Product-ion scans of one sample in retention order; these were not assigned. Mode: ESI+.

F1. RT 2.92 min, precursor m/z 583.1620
369.0778 29, 370.0805 18, 382.0806 13, 385.0808 32, 387.0927 13, 397.0640 12, 398.0791 26, 399.0850 49, 400.0872 20, 413.0694 50, 426.0782 16, 443.0769 12, 443.1996 13, 445.0905 12, 462.1010 17, 477.1316 17, 479.1050 27, 491.1181 27, 492.1050 14, 494.1206 15, 506.0971 14, 519.1181 16, 521.1275 18, 522.1307 114, 523.1424 40, 525.1387 29, 533.1277 25, 538.1400 33, 549.1423 28, 550.1302 83, 551.1115 46, 552.1151 22, 567.1304 71, 568.1398 171, 569.1465 48, 583.1630 999

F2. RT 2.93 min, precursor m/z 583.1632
343.0898 19, 361.1105 14, 385.0627 25, 397.0558 22, 397.4502 17, 398.0780 45, 399.0914 64, 413.0667 104, 444.0830 14, 458.1049 17, 462.1122 24, 477.1339 19, 491.1007 21, 493.1236 23, 506.1557 15, 507.1121 30, 519.1073 50, 522.1343 131, 523.1075 15, 523.1505 45, 525.1138 47, 526.1254 17, 533.1456 24, 535.1112 22, 536.1310 16, 538.1273 19, 539.1181 23, 549.1091 23, 550.1292 112, 551.0822 18, 551.1395 53, 553.1160 15, 567.1357 34, 568.1390 187, 569.1431 40, 583.1636 999

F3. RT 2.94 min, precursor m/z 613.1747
297.0563 24, 318.0573 18, 328.0824 23, 385.0835 19, 394.0910 20, 398.0809 27, 413.0662 40, 427.0855 38, 443.0718 31, 459.0972 24, 467.1237 16, 475.1136 19, 479.1329 19, 492.1342 17, 495.1178 27, 505.0926 19, 507.1109 21, 509.0909 35, 517.0649 16, 522.0856 19, 523.0931 22, 534.7725 26, 537.1230 17, 551.1284 19, 552.1326 26, 563.1342 38, 564.1124 33, 565.1234 34, 568.1304 29, 579.1284 33, 580.1287 57, 583.1387 59, 598.1574 220, 599.1522 56, 600.1615 16, 613.1741 999

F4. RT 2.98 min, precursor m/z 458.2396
109.0294 173, 137.0610 396, 141.0542 347, 147.0802 79, 152.0838 144, 155.0714 127, 165.0527 234, 165.0908 102, 169.0885 208, 191.1082 88, 193.0842 82, 197.0810 419, 201.0929 89, 203.1105 82, 205.0869 82, 225.1102 70, 229.0832 70, 247.0951 168, 253.1082 219, 261.1106 129, 263.1292 76, 275.1298 105, 281.1404 114, 289.1068 118, 317.1418 129, 319.1548 155, 329.1416 202, 335.1511 213, 336.1540 83, 337.1596 75, 349.1672 301, 350.1755 77, 361.1669 394, 379.1778 999, 380.1849 287, 397.1841 71

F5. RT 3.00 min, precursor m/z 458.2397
97.0684 90, 123.0831 95, 127.0402 216, 135.0816 91, 137.0614 211, 139.0737 99, 141.0546 507, 151.0733 163, 152.0838 84, 165.0584 119, 169.0849 292, 170.1076 116, 177.0928 84, 187.1169 132, 193.0848 222, 197.0806 517, 215.1077 97, 225.1116 196, 243.1035 123, 253.1107 223, 281.1430 95, 289.1076 211, 293.1390 180, 303.1239 105, 323.1504 193, 329.1436 217, 330.1450 128, 333.1670 114, 335.1473 447, 337.1625 87, 349.1656 481, 350.1695 202, 361.1659 358, 379.1761 999, 380.1775 328, 397.1783 200

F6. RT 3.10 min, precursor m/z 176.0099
76.9995 32, 77.9859 86, 85.9822 39, 86.0045 622, 86.9942 32, 95.0094 999, 97.0139 45, 102.9517 42, 104.0139 454, 105.0142 25, 106.8811 17, 106.9998 70, 112.8448 25, 116.0053 282, 116.1272 16, 116.9970 26, 125.0117 114, 146.0069 122, 147.0052 26, 156.9915 33, 170.9621 20

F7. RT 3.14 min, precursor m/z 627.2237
107.0490 16, 137.0546 18, 139.0788 16, 157.0994 27, 169.0834 13, 171.2129 20, 194.0337 14, 196.0402 19, 205.0853 19, 213.0795 15, 216.0219 14, 219.1215 15, 231.1115 13, 233.1120 30, 239.0266 34, 260.8488 18, 275.9564 14, 276.1309 31, 282.0634 27, 303.1179 26, 305.1121 15, 307.1015 16, 316.1445 15, 325.1056 999, 326.1073 175, 327.1363 42, 341.0405 20, 343.1158 141, 344.1198 19, 359.1007 31, 373.0130 14, 391.0948 19, 493.1277 16, 511.1135 16, 591.1624 24, 593.1355 16

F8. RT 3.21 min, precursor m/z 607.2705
133.0630 22, 135.0778 30, 161.0033 36, 165.0864 16, 168.0795 34, 175.0388 41, 177.0573 15, 209.0981 27, 216.1108 21, 235.1034 25, 248.0438 22, 276.1195 24, 277.0755 20, 284.0107 21, 287.8853 22, 291.1339 392, 301.1539 20, 328.2316 29, 337.1772 34, 339.1188 999, 340.1175 150, 341.1319 29, 362.1260 37, 363.2053 47, 373.1116 19, 395.0914 15, 446.1978 36, 456.1908 36, 507.2058 16, 523.1137 21, 541.1835 21, 546.1379 24, 595.2205 13, 603.1612 36

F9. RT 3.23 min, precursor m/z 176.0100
70.9811 56, 76.9987 33, 85.0797 41, 86.0030 199, 86.9937 88, 90.0798 22, 95.0085 999, 97.9915 48, 102.9491 40, 104.0143 350, 105.0092 63, 107.0005 123, 116.0054 309, 116.0326 40, 120.0017 42, 123.1319 35, 124.9350 46, 125.0100 84, 125.1439 31, 137.0005 46, 146.0075 224

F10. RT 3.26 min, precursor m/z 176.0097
72.9901 29, 76.9929 51, 86.0039 322, 86.0714 29, 86.9910 26, 87.0053 44, 88.0001 28, 88.9350 22, 95.0091 999, 96.0036 15, 99.0048 23, 102.9510 32, 104.0119 213, 104.0592 12, 106.0128 30, 106.9967 15, 107.9898 30, 109.9886 29, 116.0057 120, 116.9927 29, 125.0082 37

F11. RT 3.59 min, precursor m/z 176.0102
77.9873 62, 86.0059 259, 88.1025 42, 95.0077 999, 96.8779 37, 102.9847 80, 104.0147 360, 107.0011 77, 107.9958 96, 109.0331 94, 116.0065 513, 119.9954 123, 120.9644 74, 125.0115 147, 125.1694 41, 137.0053 165, 152.9915 71

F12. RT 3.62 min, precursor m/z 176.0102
76.9918 46, 79.8752 22, 86.0039 316, 86.9958 235, 93.0611 45, 94.8682 47, 95.0092 999, 96.0116 54, 97.0037 49, 100.9821 45, 102.9566 47, 103.9979 46, 104.0143 238, 105.0133 98, 106.9996 241, 116.0042 90, 117.0049 66, 125.0116 142, 134.9777 37, 136.9586 100, 137.0008 189, 146.0063 200, 155.9354 40

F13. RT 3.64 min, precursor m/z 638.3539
91.0552 385, 105.0677 11, 117.0681 70, 118.0754 32, 129.0698 574, 130.0762 26, 131.0834 34, 131.1101 19, 133.0622 20, 145.1022 26, 147.0787 20, 155.0844 98, 156.0910 66, 159.0806 20, 167.0849 46, 192.0879 17, 207.1166 49, 220.9870 15, 221.1314 17, 233.0587 21, 233.0862 15, 233.1324 999, 234.1381 67, 251.1427 468, 252.1428 51, 257.1071 16, 285.0906 19, 311.1097 12, 311.1646 190, 315.0486 35, 328.1957 20, 329.1933 14, 330.1043 28, 342.9178 21, 379.0686 25, 545.1721 17

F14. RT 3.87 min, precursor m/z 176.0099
76.9995 32, 86.0038 743, 86.9977 77, 87.9918 78, 95.0094 999, 96.0126 107, 98.9854 71, 104.0140 557, 107.0015 63, 116.0086 213, 116.9911 32, 117.0069 62, 125.0093 299, 146.0080 139, 152.9911 66

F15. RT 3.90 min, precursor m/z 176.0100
74.0108 34, 77.0017 150, 77.9810 76, 86.0017 659, 86.9935 117, 95.0096 719, 95.0345 97, 104.0140 999, 104.1342 51, 105.0081 86, 106.9999 93, 116.0038 492, 117.0068 115, 118.9977 145, 125.0142 226, 136.9982 134, 146.0087 184

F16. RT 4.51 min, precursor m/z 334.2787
79.0219 455, 80.0234 58, 81.0376 62, 82.9492 41, 88.0754 102, 102.0912 39, 135.0816 42, 241.0422 51, 256.2633 999, 257.2724 75, 274.9795 42

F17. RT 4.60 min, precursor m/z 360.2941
70.0659 39, 72.0824 62, 79.0214 999, 83.0487 18, 83.0810 56, 93.0678 45, 97.1023 48, 121.0993 58, 125.0958 45, 125.1327 33, 135.1182 39, 142.1274 36, 153.1331 49, 155.1418 29, 170.1524 61, 174.1357 19, 184.1687 47, 200.8647 50, 226.2186 28, 240.2305 19, 247.2322 31, 265.2516 181, 266.2535 53, 281.9661 41, 282.2779 553, 290.8855 25

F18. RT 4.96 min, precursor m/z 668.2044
116.0530 55, 128.1419 58, 140.1457 21, 172.1149 38, 199.0640 13, 216.0472 16, 225.0288 26, 227.0443 11, 229.0730 10, 243.0362 16, 276.0316 13, 278.0324 13, 279.0442 35, 296.0409 29, 311.0134 31, 311.2566 10, 312.2957 29, 345.1107 62, 346.1192 20, 387.1632 15, 388.1697 18, 462.1148 11, 464.1097 999, 465.1132 220, 466.1106 151, 668.1951 13

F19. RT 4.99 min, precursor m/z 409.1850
71.9904 15, 72.0797 14, 73.1035 11, 83.0849 15, 86.0959 34, 89.0465 19, 91.9622 12, 115.9234 19, 116.0527 540, 117.0558 57, 128.1455 62, 129.1466 30, 149.0240 14, 172.1148 999, 173.0931 20, 173.1170 94, 204.0873 426, 205.0563 12, 205.0878 54, 206.0821 24

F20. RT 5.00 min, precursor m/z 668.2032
116.0518 82, 128.1436 47, 140.1481 10, 172.1155 52, 193.0544 16, 205.0062 28, 218.9871 12, 219.0089 12, 225.0235 14, 225.0488 11, 227.0396 23, 234.0611 11, 236.9930 15, 245.0499 20, 263.0640 11, 278.0323 15, 279.0417 58, 281.0518 14, 296.0397 16, 315.0751 10, 343.0991 10, 345.1156 34, 354.1735 13, 462.1142 14, 464.1103 999, 465.1127 227, 466.1099 360, 467.1160 16

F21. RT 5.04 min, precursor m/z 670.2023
116.0530 119, 128.1412 91, 140.1467 30, 172.1147 60, 173.1199 26, 205.0049 55, 207.0016 15, 216.9934 11, 219.0228 47, 229.0448 30, 236.9939 22, 251.0075 19, 261.0296 10, 262.0333 10, 263.0333 12, 279.0411 37, 281.0422 43, 333.0785 10, 345.1080 19, 346.1192 12, 347.1140 13, 357.1728 10, 402.1728 14, 432.1199 13, 464.1096 220, 465.1132 278, 466.0372 12, 466.1103 999, 467.0189 11, 467.1108 160, 468.1065 107, 670.1979 25

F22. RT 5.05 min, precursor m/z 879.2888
116.0532 256, 117.0548 28, 128.1418 28, 172.1150 413, 173.1166 44, 174.1116 25, 286.0356 15, 470.1401 15, 470.9761 13, 471.0458 38, 471.1057 999, 472.1062 115, 473.1032 311

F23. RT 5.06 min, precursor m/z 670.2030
116.0533 106, 117.0551 16, 128.1427 64, 140.1431 26, 172.1152 123, 173.1170 12, 189.9859 15, 193.0571 13, 204.0003 12, 205.0056 96, 207.0029 14, 218.9842 11, 219.0217 46, 227.0396 11, 228.0387 14, 232.0293 15, 236.9983 10, 247.0363 29, 251.0110 13, 261.0329 25, 278.0311 14, 279.0344 15, 281.0494 16, 344.0927 10, 345.1068 15, 402.1658 13, 464.1067 175, 464.1588 13, 465.1140 225, 466.1102 999, 467.1108 202, 468.1047 158, 670.1975 20

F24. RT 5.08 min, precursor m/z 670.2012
116.0522 205, 128.1434 71, 140.1436 17, 172.1148 97, 173.1204 23, 189.9823 12, 205.0041 71, 207.0036 11, 212.9853 10, 219.0221 40, 228.0403 11, 229.0146 15, 229.0434 25, 232.0260 17, 233.0013 13, 234.9955 12, 236.9945 38, 242.0116 10, 243.0343 11, 247.0520 30, 263.0268 14, 279.0367 24, 281.0408 16, 298.0475 17, 315.0829 10, 345.1119 21, 346.1106 14, 356.1745 13, 390.1719 12, 433.1295 17, 464.1099 260, 465.1120 265, 466.0247 19, 466.1095 999, 467.1152 212, 468.1052 223

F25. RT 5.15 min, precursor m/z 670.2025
86.0971 13, 116.0529 112, 128.1425 43, 129.1449 15, 153.0065 14, 164.9723 13, 172.1150 104, 193.0538 12, 205.0058 47, 206.0063 11, 207.0000 25, 214.9962 13, 218.9879 13, 219.0198 36, 220.0259 16, 229.0414 23, 232.0278 15, 233.0017 13, 245.0528 12, 251.0101 11, 263.0329 14, 279.0410 21, 315.1174 15, 346.1174 13, 347.1196 14, 356.1763 25, 357.1814 14, 372.1794 12, 433.1246 18, 464.1106 135, 465.1122 167, 466.1087 999, 467.1134 159, 468.0562 12, 468.1043 188, 670.1957 23

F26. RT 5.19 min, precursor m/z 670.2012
116.0533 169, 128.1424 117, 129.1483 20, 140.1452 32, 155.0848 17, 172.1166 73, 173.1200 17, 193.0097 16, 202.9762 18, 205.0052 59, 206.0164 21, 219.0233 29, 221.0242 23, 232.0307 32, 233.2330 14, 236.9925 26, 248.0600 13, 258.0492 15, 261.0276 20, 263.0306 13, 278.0314 21, 279.0247 20, 279.0581 23, 280.0336 15, 283.0260 16, 317.0789 17, 346.1062 18, 433.1281 13, 458.9845 13, 464.1111 165, 465.1145 154, 466.0178 20, 466.1126 999, 466.3093 14, 467.1115 138, 468.1071 162

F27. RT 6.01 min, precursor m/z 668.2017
116.0541 17, 128.1413 69, 140.1420 56, 172.1141 74, 173.1235 15, 193.0503 11, 204.9832 14, 218.9865 16, 225.0438 18, 228.0447 17, 240.0340 13, 243.0322 12, 260.0111 14, 261.0251 50, 262.7193 11, 263.0573 11, 278.0316 22, 279.0375 45, 280.0384 12, 296.0398 25, 311.0078 14, 345.1092 24, 363.1223 20, 364.1351 13, 387.1562 20, 388.1543 11, 408.0392 12, 413.6682 16, 462.1094 27, 463.1182 33, 464.0656 90, 464.1093 999, 465.1111 246, 466.1075 199, 467.0914 15, 668.1965 22

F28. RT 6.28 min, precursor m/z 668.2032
116.0527 54, 128.1456 48, 136.1124 11, 140.1432 57, 147.8997 12, 189.0087 15, 214.9929 11, 216.9575 13, 227.0428 24, 230.0240 11, 234.0521 23, 245.0583 11, 259.0377 13, 261.0271 17, 261.7769 13, 279.0417 34, 280.0489 11, 296.0435 26, 345.1106 47, 346.1079 11, 361.1039 14, 388.1709 16, 400.1603 11, 445.9089 12, 464.1100 999, 465.1190 217, 466.1044 124

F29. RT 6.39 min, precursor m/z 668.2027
116.0533 96, 128.1436 77, 140.1430 32, 160.0414 10, 172.1158 45, 225.0318 12, 245.0527 45, 261.0277 25, 279.0424 58, 298.1148 11, 343.0978 27, 345.1107 28, 462.1154 21, 463.1197 22, 464.1112 999, 464.4441 14, 465.0545 21, 465.1151 157, 466.1080 169

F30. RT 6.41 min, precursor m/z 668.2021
116.0522 30, 128.1446 75, 138.1295 12, 140.1427 48, 172.1154 38, 174.1765 35, 188.9905 13, 193.0541 20, 199.0623 11, 227.0423 21, 245.0541 17, 247.0316 11, 279.0379 45, 280.0444 24, 309.9558 10, 311.0091 11, 345.1148 47, 354.1830 12, 387.1610 14, 462.1263 12, 464.1122 999, 465.1142 189, 466.1114 107

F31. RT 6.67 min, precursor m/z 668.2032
116.0524 45, 128.1436 41, 140.1451 30, 172.1193 32, 173.1133 12, 193.0490 15, 198.9865 10, 203.0111 11, 204.9991 10, 221.9716 14, 225.0303 36, 227.0425 29, 234.0595 14, 261.0291 26, 277.0376 14, 279.0417 24, 296.0403 20, 311.0104 15, 312.2921 11, 343.0897 12, 345.1133 43, 400.1608 15, 462.1095 15, 463.1158 36, 464.1107 999, 464.2803 12, 465.0414 15, 465.1106 193, 466.0435 13, 466.1104 139, 467.1102 10

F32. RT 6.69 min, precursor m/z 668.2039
116.0535 55, 128.1444 38, 140.1439 18, 172.1135 48, 189.0092 18, 193.0515 11, 215.0042 13, 216.0373 15, 227.0541 18, 238.9696 13, 243.0307 14, 244.0313 12, 245.0551 21, 278.0288 11, 279.0392 71, 296.0396 11, 345.1126 63, 463.1180 18, 464.1095 999, 465.1138 144, 466.1061 128, 668.2092 17

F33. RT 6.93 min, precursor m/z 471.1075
116.0518 442, 133.9778 40, 145.0362 34, 172.1152 635, 173.1174 35, 174.9866 28, 204.0848 97, 234.0355 41, 254.0367 33, 284.0210 31, 285.0319 63, 286.0089 41, 286.0414 52, 343.1476 30, 343.2908 40, 343.9709 30, 351.0966 29, 385.9946 26, 403.2899 27, 471.1038 999

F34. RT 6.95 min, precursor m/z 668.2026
116.0524 37, 117.0569 16, 128.1453 51, 140.1443 35, 172.1164 52, 192.0350 11, 193.0514 10, 205.0123 15, 227.0470 35, 243.0363 22, 245.0539 18, 261.0289 15, 279.0410 74, 280.0394 20, 296.0443 10, 311.0201 10, 329.0554 10, 345.1173 33, 346.1082 16, 354.1748 21, 387.1543 15, 388.1691 38, 402.1733 12, 462.1143 31, 463.1207 15, 464.0203 19, 464.1100 999, 465.0075 10, 465.1150 215, 466.1109 109

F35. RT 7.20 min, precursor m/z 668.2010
116.0521 84, 128.1444 34, 140.1425 46, 141.1467 11, 172.1135 15, 173.1180 10, 189.0073 12, 217.0234 14, 220.9760 12, 225.0201 18, 227.0435 25, 234.0632 12, 243.0396 13, 259.0091 17, 261.0327 16, 278.0313 30, 279.0357 66, 280.0410 18, 296.0432 27, 345.1044 18, 363.1366 13, 387.1594 15, 400.1763 18, 462.1246 32, 463.1221 15, 464.1128 999, 465.1122 244, 466.1084 147, 511.1554 12, 668.2075 14

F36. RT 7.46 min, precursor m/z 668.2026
116.0543 61, 128.1439 42, 140.1457 21, 172.1224 27, 184.9944 15, 193.0593 18, 205.0095 12, 225.0305 28, 227.0449 20, 234.0648 21, 243.0385 25, 245.0580 43, 247.0298 10, 263.0680 14, 278.0335 12, 279.0445 89, 281.0452 11, 296.0445 16, 343.1098 13, 345.1171 70, 346.1213 17, 387.1741 12, 432.1505 10, 463.1283 13, 464.0268 17, 464.1185 999, 465.1221 229, 466.1205 107

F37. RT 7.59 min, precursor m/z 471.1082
116.0496 523, 118.0458 75, 126.1226 114, 172.1084 999, 180.0370 40, 204.0787 61, 210.0716 58, 268.0214 60, 270.9762 70, 271.0938 58, 286.0232 216, 330.6592 86, 357.0461 75, 395.1522 56

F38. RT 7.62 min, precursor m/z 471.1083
114.0379 48, 114.9284 37, 116.0328 70, 116.0531 525, 156.9849 39, 164.0126 21, 172.1147 384, 173.1125 27, 174.1113 34, 204.0805 51, 208.0765 36, 286.0328 77, 294.0171 60, 332.9699 33, 396.1705 23, 471.1064 999

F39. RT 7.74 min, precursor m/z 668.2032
116.0534 39, 128.1436 48, 157.0154 11, 172.1142 14, 181.0506 11, 199.0592 11, 215.0038 10, 225.0429 17, 226.9599 13, 227.0413 15, 234.0588 11, 278.0310 14, 279.0398 72, 281.0340 16, 345.1104 43, 463.9859 13, 464.1100 999, 465.1113 203, 466.1072 105

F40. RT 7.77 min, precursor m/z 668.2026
116.0522 49, 128.1428 48, 140.1419 67, 156.9802 13, 158.9625 11, 172.1137 36, 173.9644 12, 225.0252 41, 227.0361 14, 234.0635 11, 245.0387 15, 261.0299 16, 279.0376 58, 296.0316 11, 298.0335 11, 311.2894 25, 312.2969 15, 343.0911 11, 345.0972 32, 361.1064 12, 369.2022 12, 374.7132 12, 388.1625 12, 463.1223 27, 464.0186 19, 464.1058 999, 465.1070 178, 465.2252 11, 466.1019 108

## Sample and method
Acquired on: Maxis II HD Bruker q-TOF
Material: 4,8-dihydroxy-3,7,8-trimethyl-5,7-dihydropyrano[4,3-b]pyran-2-one
Run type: standard
Dataset: NIH NGC Natural Products 2406 Standards analyzed by untargeted LC-MS/MS in positive ionization mode - part 1
